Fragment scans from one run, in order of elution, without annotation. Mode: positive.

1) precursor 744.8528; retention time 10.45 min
peak_mz   Abund %
-------------------
135.007   11
158.959   9
200.954   100
216.903   6
216.925   6
218.921   6
226.953   48
242.085   5
270.974   37
294.927   4
310.886   5
336.922   24
404.909   12
406.950   6
410.170   5
650.847   5
678.558   5
678.605   13

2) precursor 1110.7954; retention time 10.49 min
peak_mz   Abund %
-------------------
158.963   14
226.841   6
226.910   14
226.949   100
294.940   19
336.931   6
362.844   7
362.931   54
430.912   70
431.899   6
463.210   6
498.899   28
499.897   6
566.894   32
598.847   8
634.835   6
634.872   14
702.869   11

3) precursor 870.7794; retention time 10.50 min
peak_mz   Abund %
-------------------
158.937   9
158.965   16
176.062   6
200.947   19
216.920   8
226.901   9
226.949   100
268.958   8
270.975   15
294.935   10
326.900   6
336.917   7
352.848   6
362.919   33
394.882   8
420.891   5
430.918   18
498.885   7

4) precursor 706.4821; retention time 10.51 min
peak_mz   Abund %
-------------------
157.094   4
158.964   13
174.955   3
200.951   18
216.905   6
226.952   100
227.955   9
294.910   3
294.941   10
336.927   4
362.927   23
369.897   3
404.905   3
430.906   9
496.337   4
703.569   3
704.624   12
706.481   13

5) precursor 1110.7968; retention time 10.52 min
peak_mz   Abund %
-------------------
158.964   11
200.941   10
226.904   9
226.948   100
294.905   9
294.936   20
362.920   42
363.931   8
430.909   66
431.919   11
498.902   25
566.883   50
567.888   8
634.840   8
634.882   16
702.861   16
770.838   11
838.823   11

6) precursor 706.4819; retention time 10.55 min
peak_mz   Abund %
-------------------
158.963   15
186.126   3
200.928   4
200.952   11
216.921   4
226.950   100
227.956   9
228.960   3
294.893   3
294.941   8
362.931   15
389.238   3
430.849   4
430.909   15
431.923   3
432.891   3
704.612   11
706.483   26

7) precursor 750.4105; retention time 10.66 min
peak_mz   Abund %
-------------------
135.002   5
158.959   12
200.946   10
216.916   13
226.950   29
244.981   4
270.979   9
294.932   3
336.925   4
410.856   3
693.340   4
694.330   4
709.382   100
710.309   8
710.377   37
711.240   4
711.384   55
712.372   16

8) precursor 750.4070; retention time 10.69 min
peak_mz   Abund %
-------------------
135.003   5
158.938   6
158.962   14
200.956   5
216.918   12
226.957   17
243.941   5
270.977   9
352.891   7
420.868   6
709.260   5
709.378   100
710.386   54
711.378   50
712.381   14
713.369   5
713.391   6
750.408   7

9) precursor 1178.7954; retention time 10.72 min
peak_mz   Abund %
-------------------
158.965   23
200.952   12
218.920   7
226.951   100
294.929   15
362.849   10
362.928   39
430.871   13
430.914   64
498.899   37
566.890   50
567.902   11
568.897   12
634.881   22
702.868   12
770.847   18
838.849   10
906.820   12

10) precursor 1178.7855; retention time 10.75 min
peak_mz   Abund %
-------------------
158.939   5
158.971   18
216.926   5
226.899   6
226.951   100
270.978   8
294.935   11
362.917   32
430.914   63
431.892   6
498.894   31
566.891   22
634.849   15
702.872   21
703.830   6
704.625   6
770.860   21
970.831   6

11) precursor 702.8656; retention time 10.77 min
peak_mz   Abund %
-------------------
158.964   34
226.950   100
227.957   4
294.940   9
362.923   12
430.919   4

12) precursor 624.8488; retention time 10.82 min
peak_mz   Abund %
-------------------
135.003   6
149.012   4
158.940   6
158.964   24
200.949   8
216.920   28
218.912   14
226.952   38
227.954   4
247.936   5
270.974   4
284.982   4
393.959   5
477.974   9
540.008   23
621.891   5
622.024   100
623.007   15

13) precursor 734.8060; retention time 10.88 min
peak_mz   Abund %
-------------------
117.028   5
134.991   6
158.964   57
184.059   7
200.944   14
203.062   4
226.950   100
227.950   7
270.990   6
294.936   12
325.199   4
352.909   7
362.930   11
395.195   4
420.900   4
421.937   5
430.900   12
634.875   4

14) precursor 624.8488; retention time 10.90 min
peak_mz   Abund %
-------------------
101.048   4
134.991   6
158.963   26
200.951   10
216.919   23
218.920   5
226.946   43
294.930   5
353.906   6
393.974   5
455.996   6
476.001   7
539.969   4
540.012   18
558.007   10
622.025   100
622.957   4
623.034   22

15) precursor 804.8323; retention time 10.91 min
peak_mz   Abund %
-------------------
158.961   13
200.954   11
226.949   100
227.956   6
270.979   7
294.943   13
295.935   6
336.933   4
362.919   19
430.853   4
430.919   18
448.960   7
461.174   5
462.885   5
488.838   5
498.902   6
558.866   5
634.858   5

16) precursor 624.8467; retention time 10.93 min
peak_mz   Abund %
-------------------
158.962   17
200.923   8
200.950   6
216.919   37
218.874   6
218.916   7
226.915   6
226.949   31
329.935   4
354.949   4
393.948   8
455.984   9
477.999   6
539.998   17
558.014   8
621.935   18
622.029   100
623.026   19

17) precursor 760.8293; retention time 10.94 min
peak_mz   Abund %
-------------------
135.004   6
148.034   6
158.965   20
184.074   15
200.948   13
216.921   27
218.918   12
226.950   100
270.973   16
294.941   12
352.894   9
362.924   9
420.877   6
689.587   8
689.638   8
692.572   8
692.621   12
693.626   9

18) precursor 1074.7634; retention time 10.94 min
peak_mz   Abund %
-------------------
158.961   15
200.949   13
216.979   9
226.948   100
227.945   7
270.980   16
294.940   21
336.925   8
362.925   29
363.926   6
430.845   8
430.906   35
461.179   7
464.881   9
498.899   13
566.874   8
598.845   6
666.837   7

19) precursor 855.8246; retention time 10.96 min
peak_mz   Abund %
-------------------
158.960   22
172.981   10
174.954   6
200.954   16
216.914   8
226.950   100
227.959   11
243.941   17
270.972   9
294.937   10
311.005   10
312.034   13
312.986   7
362.924   17
384.862   8
430.910   11
498.891   7
852.671   13

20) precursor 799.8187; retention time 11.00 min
peak_mz   Abund %
-------------------
134.999   5
158.955   8
190.923   6
200.951   13
216.926   6
226.950   100
227.952   7
270.977   7
324.881   6
326.941   5
362.927   12
660.586   16
661.585   10
662.548   7
662.599   25
662.665   5
663.568   7
663.616   15

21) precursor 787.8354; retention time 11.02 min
peak_mz   Abund %
-------------------
135.003   7
158.958   22
175.952   6
184.884   5
200.956   13
226.952   100
243.947   10
244.979   6
270.978   8
310.909   7
311.009   9
311.927   6
312.040   9
312.988   6
315.007   6
336.935   6
362.919   13
379.917   8

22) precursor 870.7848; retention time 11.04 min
peak_mz   Abund %
-------------------
158.961   20
176.065   8
200.925   7
200.953   5
216.915   6
226.900   10
226.951   100
227.949   9
244.970   6
256.961   8
270.983   10
312.009   6
336.921   8
362.925   37
430.913   19
465.207   7
566.892   5
868.698   6

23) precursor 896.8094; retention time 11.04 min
peak_mz   Abund %
-------------------
135.003   6
158.962   22
200.954   7
216.899   8
216.923   33
226.914   15
226.950   100
270.966   8
336.923   6
352.903   9
354.886   9
362.921   22
420.878   43
420.945   9
422.866   7
430.916   18
556.873   7
692.623   6

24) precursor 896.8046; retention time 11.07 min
peak_mz   Abund %
-------------------
134.009   10
158.966   30
200.951   12
216.922   19
218.896   9
218.921   9
226.952   100
284.011   7
284.986   8
336.939   8
352.894   17
362.931   30
406.948   9
420.836   8
420.967   9
430.923   11
498.895   7
566.885   7

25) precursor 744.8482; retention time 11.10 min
peak_mz   Abund %
-------------------
134.999   17
158.965   11
200.910   9
200.952   100
226.930   27
226.955   26
228.959   8
265.960   13
268.939   12
268.973   10
270.979   89
336.929   80
338.966   10
362.927   12
404.911   31
406.953   14
472.902   11
474.944   17

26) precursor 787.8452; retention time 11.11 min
peak_mz   Abund %
-------------------
158.963   24
160.966   6
175.917   5
176.055   8
200.943   7
226.950   100
243.950   18
244.983   11
284.977   5
310.942   6
312.013   8
312.042   12
362.925   25
379.920   10
380.941   9
420.876   6
430.917   6
447.908   7

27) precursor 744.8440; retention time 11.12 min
peak_mz   Abund %
-------------------
134.999   11
200.953   80
216.921   10
226.915   7
226.949   73
270.001   7
270.940   10
270.976   100
294.947   7
336.895   21
336.929   56
338.958   11
362.918   11
404.911   18
405.973   9
406.956   13
472.905   21
474.941   17

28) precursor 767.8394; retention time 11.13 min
peak_mz   Abund %
-------------------
158.929   2
158.965   11
226.951   100
294.940   16
362.925   38
363.936   2
380.948   2
430.912   23
498.896   4
566.886   5
634.901   2

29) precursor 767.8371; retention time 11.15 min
peak_mz   Abund %
-------------------
158.959   8
226.952   100
228.955   2
294.895   3
294.941   11
362.924   37
428.985   2
430.916   24
498.889   5
498.910   5
566.900   3

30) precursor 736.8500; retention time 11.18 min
peak_mz   Abund %
-------------------
117.087   3
158.960   19
162.047   4
176.065   4
185.989   3
200.947   11
226.950   100
227.959   5
228.957   3
261.009   4
270.940   4
270.973   7
294.937   7
336.952   4
362.926   7
430.903   5

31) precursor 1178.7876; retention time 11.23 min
peak_mz   Abund %
-------------------
158.964   10
226.951   100
227.953   7
294.942   21
362.923   55
430.911   66
431.921   10
437.193   7
498.898   38
566.889   50
567.902   8
634.875   15
702.870   26
770.829   19
838.768   8
838.825   14
838.875   9
906.859   9

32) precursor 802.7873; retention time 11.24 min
peak_mz   Abund %
-------------------
158.965   19
200.955   5
226.896   5
226.951   100
227.923   3
227.961   3
228.954   3
270.968   5
294.896   4
295.928   4
310.926   3
312.037   5
326.022   3
362.927   24
422.882   4
430.917   12
431.924   5
566.893   6

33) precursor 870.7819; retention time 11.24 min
peak_mz   Abund %
-------------------
134.993   6
158.965   26
175.953   4
200.958   6
226.951   100
228.947   6
243.940   6
246.923   4
256.896   4
256.965   6
260.944   6
270.972   11
294.936   20
326.889   4
362.925   15
392.883   4
430.916   24
498.917   5

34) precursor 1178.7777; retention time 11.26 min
peak_mz   Abund %
-------------------
158.961   15
226.952   100
294.912   7
294.943   8
344.174   7
362.867   10
362.921   50
430.910   58
432.899   7
437.174   9
498.897   38
566.891   36
634.882   33
702.815   10
702.869   19
770.860   14
771.860   12
838.849   17

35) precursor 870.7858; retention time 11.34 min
peak_mz   Abund %
-------------------
158.964   19
177.072   3
200.950   8
216.929   4
226.951   100
256.962   3
294.934   12
298.012   3
312.951   3
336.934   5
362.923   22
405.968   3
430.890   12
430.919   8
464.969   3
529.866   3
620.445   3
634.897   3

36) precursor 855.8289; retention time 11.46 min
peak_mz   Abund %
-------------------
134.999   5
148.934   5
158.965   25
200.950   8
218.912   6
226.951   100
243.906   6
243.943   11
270.974   7
294.928   6
312.027   6
336.928   6
362.927   11
379.910   16
430.903   12
447.907   13
475.971   5
702.868   5

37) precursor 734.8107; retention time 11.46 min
peak_mz   Abund %
-------------------
128.954   5
135.001   5
158.966   39
176.067   6
216.928   5
226.950   100
256.964   13
270.976   12
294.938   17
325.023   5
336.915   8
362.923   13
430.912   17
498.904   8

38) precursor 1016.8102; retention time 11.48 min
peak_mz   Abund %
-------------------
158.954   6
200.957   8
226.952   100
227.952   6
269.993   5
270.977   23
336.923   10
338.968   6
362.923   13
404.908   9
406.917   5
406.953   8
430.914   18
472.915   11
540.886   7
542.939   7
583.045   5
608.873   6

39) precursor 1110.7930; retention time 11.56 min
peak_mz   Abund %
-------------------
158.961   13
226.949   88
294.931   11
362.913   42
430.912   100
431.899   6
432.899   6
437.202   5
498.821   5
498.905   40
499.917   7
566.888   28
634.883   19
634.962   6
635.885   7
702.805   7
702.877   10
770.853   17

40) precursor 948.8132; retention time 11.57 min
peak_mz   Abund %
-------------------
158.961   13
162.049   7
200.944   15
226.951   100
268.957   6
270.940   7
270.980   40
294.937   18
336.928   22
362.921   25
378.902   6
404.915   17
406.916   9
406.955   10
430.912   12
472.886   9
474.935   14
658.944   7

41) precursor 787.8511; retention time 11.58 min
peak_mz   Abund %
-------------------
107.961   5
134.995   6
158.958   16
158.981   6
175.956   5
200.948   5
226.953   100
243.907   5
243.945   21
244.961   7
270.984   5
311.006   5
312.023   8
313.002   5
362.924   13
430.913   7
463.200   5
505.350   6

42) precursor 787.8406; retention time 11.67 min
peak_mz   Abund %
-------------------
134.994   7
158.962   34
175.959   6
176.063   12
176.993   6
200.949   17
226.951   100
241.067   6
243.917   15
243.944   30
244.971   7
311.017   6
311.924   7
312.047   14
362.886   6
379.922   11
430.904   10
447.952   6

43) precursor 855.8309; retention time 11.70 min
peak_mz   Abund %
-------------------
158.958   10
175.958   6
200.955   9
226.952   100
227.955   7
243.939   30
294.874   6
294.943   11
310.988   9
311.932   8
312.011   9
312.037   13
362.929   22
379.902   7
380.940   7
430.881   8
430.907   11
447.899   17

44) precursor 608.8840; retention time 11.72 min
peak_mz   Abund %
-------------------
107.967   6
135.001   51
174.954   5
200.954   100
226.915   8
226.952   35
241.028   6
270.005   6
270.977   45
294.945   6
336.905   8
336.935   15
341.219   6
404.938   6
404.994   7

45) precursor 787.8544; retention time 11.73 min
peak_mz   Abund %
-------------------
107.966   11
135.007   11
158.965   23
175.948   6
184.078   7
200.941   10
226.952   100
243.907   6
243.946   11
268.951   7
294.941   9
312.044   8
312.975   7
362.862   7
362.903   8
362.934   19
430.914   9
448.031   7

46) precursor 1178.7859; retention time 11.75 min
peak_mz   Abund %
-------------------
120.001   7
158.961   17
226.953   87
294.938   11
362.928   50
430.828   16
430.919   100
498.902   45
566.882   49
567.891   11
634.856   17
634.882   24
635.894   8
702.785   7
702.855   31
770.789   7
770.852   23
838.838   17

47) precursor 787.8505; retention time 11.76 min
peak_mz   Abund %
-------------------
158.017   5
158.963   20
176.066   9
200.957   14
226.953   100
227.956   5
243.942   13
244.985   7
270.980   17
311.936   12
312.042   27
362.930   10
363.885   6
379.922   7
382.968   7
430.916   12
447.908   7
580.032   7

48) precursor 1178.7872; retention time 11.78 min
peak_mz   Abund %
-------------------
158.965   18
226.950   52
270.974   7
294.943   13
362.922   44
430.911   100
498.865   17
498.904   36
499.899   8
566.884   41
567.868   11
634.857   33
635.884   7
702.779   8
702.863   27
770.859   20
838.831   9
839.872   7

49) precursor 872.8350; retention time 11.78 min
peak_mz   Abund %
-------------------
135.008   8
158.961   8
189.041   5
226.905   14
226.951   100
227.939   7
256.971   7
270.985   9
294.911   8
294.939   20
362.923   25
430.910   23
498.865   9
498.907   17
566.844   5
566.872   6
655.227   5
702.851   7

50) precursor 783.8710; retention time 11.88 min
peak_mz   Abund %
-------------------
135.003   9
158.901   7
158.968   6
200.956   9
216.932   6
226.950   100
227.943   6
243.937   15
294.934   10
310.988   6
311.018   7
312.022   7
362.916   16
372.995   6
379.908   7
430.916   14
447.913   6
599.525   6

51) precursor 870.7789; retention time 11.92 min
peak_mz   Abund %
-------------------
158.960   14
226.886   4
226.950   100
227.953   3
256.951   4
258.960   7
270.964   6
294.939   11
312.042   4
324.949   3
325.212   4
362.923   15
430.906   10
474.937   3
498.880   7
532.970   3
770.814   4

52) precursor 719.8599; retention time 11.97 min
peak_mz   Abund %
-------------------
107.966   10
135.003   12
158.963   35
175.042   10
176.070   13
200.950   8
226.952   100
227.957   5
242.957   6
243.939   30
265.944   5
294.941   5
311.010   8
311.046   6
312.048   11
315.161   7
362.928   9
381.069   5

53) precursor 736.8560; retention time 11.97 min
peak_mz   Abund %
-------------------
158.960   17
200.955   5
226.951   100
228.955   9
243.932   7
256.928   5
270.973   8
294.933   12
362.926   20
370.892   3
422.946   3
430.914   14
431.930   4
498.906   3
499.902   5
573.172   4
576.057   3
666.991   3

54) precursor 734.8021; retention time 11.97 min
peak_mz   Abund %
-------------------
158.966   42
184.064   4
226.950   100
227.966   3
254.966   3
256.956   3
257.022   3
294.930   5
362.917   9
415.015   3
430.913   11
529.139   3

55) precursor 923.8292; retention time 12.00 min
peak_mz   Abund %
-------------------
158.966   23
176.068   11
200.959   6
226.949   100
243.951   14
294.938   11
298.020   11
311.911   7
311.977   5
312.034   9
336.926   9
362.927   23
379.928   6
430.892   6
430.926   7
446.916   9
447.908   11
702.872   5

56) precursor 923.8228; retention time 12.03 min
peak_mz   Abund %
-------------------
158.963   26
200.948   5
226.950   100
228.958   5
243.937   13
270.972   6
294.937   10
311.003   6
312.033   9
362.928   15
379.901   9
430.877   7
430.918   13
447.891   11
448.917   5
465.213   5
498.884   5
515.895   7

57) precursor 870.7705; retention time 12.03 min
peak_mz   Abund %
-------------------
158.962   19
200.953   9
226.907   7
226.952   100
227.951   8
256.960   5
270.977   7
294.939   12
336.933   3
362.931   25
392.942   4
430.911   26
460.861   6
498.867   3
498.908   5
499.906   4
667.148   4
702.846   5

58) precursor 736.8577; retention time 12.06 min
peak_mz   Abund %
-------------------
135.002   6
158.961   14
226.863   4
226.948   100
244.974   6
268.957   5
270.971   6
294.942   6
297.990   4
328.900   3
352.798   4
362.926   30
363.939   4
430.915   14
462.848   4
468.929   4
498.895   4
566.885   5

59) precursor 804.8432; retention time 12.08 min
peak_mz   Abund %
-------------------
158.962   19
200.951   5
226.951   100
227.949   5
243.941   9
256.966   5
270.980   6
294.938   15
336.922   11
362.925   28
363.918   7
430.882   6
430.916   19
498.907   8
566.788   6
566.878   4
567.880   5
702.891   6

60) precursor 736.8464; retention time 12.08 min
peak_mz   Abund %
-------------------
107.965   4
134.999   5
158.959   26
200.960   9
204.051   4
226.854   5
226.951   100
227.954   10
243.942   5
270.977   14
294.930   13
311.007   4
329.233   5
336.933   4
362.920   17
430.905   13
447.915   4

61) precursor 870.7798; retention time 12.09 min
peak_mz   Abund %
-------------------
158.963   22
200.937   9
216.916   5
226.951   100
227.937   5
227.967   5
243.931   5
270.973   15
294.915   6
294.942   13
336.927   8
362.914   26
379.919   5
396.895   4
430.873   5
430.914   23
472.874   5
498.881   6

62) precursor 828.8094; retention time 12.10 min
peak_mz   Abund %
-------------------
158.933   4
158.963   24
200.952   14
216.923   28
218.922   10
226.950   100
294.937   11
336.927   4
352.891   16
353.907   5
362.927   14
420.833   4
420.890   14
422.895   4
430.904   5
556.846   4
690.626   7
691.633   5

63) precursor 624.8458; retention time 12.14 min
peak_mz   Abund %
-------------------
158.962   40
200.948   25
216.918   26
218.917   9
226.951   47
232.922   6
287.936   6
331.953   7
353.914   6
393.964   8
455.983   6
493.995   6
539.958   8
540.003   23
558.014   11
621.920   9
622.022   100
623.035   20

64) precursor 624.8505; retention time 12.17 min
peak_mz   Abund %
-------------------
148.939   3
158.961   16
200.950   22
216.919   15
217.943   3
218.924   9
226.953   30
393.954   5
413.960   4
415.966   3
475.991   7
477.973   5
539.937   8
540.010   15
541.015   3
558.029   5
622.031   100
623.034   12

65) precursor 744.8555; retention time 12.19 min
peak_mz   Abund %
-------------------
158.961   7
200.952   100
201.948   4
216.924   3
226.950   26
243.931   6
249.912   4
268.941   6
270.986   5
308.286   3
310.321   3
336.925   25
337.926   4
378.914   6
379.904   5
385.883   3
404.807   3
404.923   7

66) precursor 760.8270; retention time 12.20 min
peak_mz   Abund %
-------------------
158.964   34
184.070   83
185.083   9
200.952   23
216.923   39
218.916   12
226.951   100
227.952   8
270.971   5
294.934   9
311.931   5
336.903   8
336.928   10
352.893   13
354.895   4
420.878   13
421.224   5
540.887   9

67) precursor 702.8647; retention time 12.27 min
peak_mz   Abund %
-------------------
158.963   21
226.951   100
227.955   4
294.935   4
362.924   10
430.916   4

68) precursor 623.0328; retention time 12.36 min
peak_mz   Abund %
-------------------
125.990   8
250.914   7
269.943   8
289.939   8
329.957   9
331.958   8
353.958   10
373.971   7
393.969   18
413.977   22
415.974   16
455.993   12
475.990   24
477.983   31
540.005   88
541.022   9
558.028   28
623.034   100

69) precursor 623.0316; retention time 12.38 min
peak_mz   Abund %
-------------------
204.977   7
248.973   7
268.993   9
274.936   9
331.955   18
373.961   9
393.968   23
413.976   17
415.970   18
455.982   27
457.968   7
475.989   28
477.991   40
478.988   7
540.006   100
541.005   13
558.006   29
623.029   92

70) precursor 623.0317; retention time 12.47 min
peak_mz   Abund %
-------------------
289.936   7
291.935   6
329.956   6
331.951   14
351.963   10
353.950   10
391.974   6
393.972   25
413.979   17
415.973   16
455.991   18
457.986   9
475.994   24
477.988   43
540.003   100
541.010   12
558.018   35
623.033   93

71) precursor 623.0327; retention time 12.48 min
peak_mz   Abund %
-------------------
125.992   5
287.947   8
289.940   8
331.958   13
351.960   11
353.955   7
393.971   25
395.969   6
413.976   22
415.973   15
455.986   26
457.984   9
475.995   17
477.991   43
540.005   87
541.011   13
558.016   32
623.032   100

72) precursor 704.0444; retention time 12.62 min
peak_mz   Abund %
-------------------
260.894   6
528.757   6
582.005   10
601.980   7
602.020   7
608.412   5
611.946   6
643.795   5
643.871   6
644.008   100
645.005   19
685.943   6

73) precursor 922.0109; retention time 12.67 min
peak_mz   Abund %
-------------------
140.068   7
158.964   5
186.968   5
301.141   18
622.011   10
644.001   4
801.069   5
922.015   100

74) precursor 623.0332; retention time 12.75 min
peak_mz   Abund %
-------------------
289.941   5
291.940   6
311.946   6
331.950   9
333.952   5
351.960   11
393.970   26
413.976   17
415.972   14
455.985   19
457.986   7
475.991   20
477.991   39
478.992   5
540.006   100
541.013   9
558.017   34
623.033   87

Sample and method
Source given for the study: animalia
Mass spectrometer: maXis
Preparation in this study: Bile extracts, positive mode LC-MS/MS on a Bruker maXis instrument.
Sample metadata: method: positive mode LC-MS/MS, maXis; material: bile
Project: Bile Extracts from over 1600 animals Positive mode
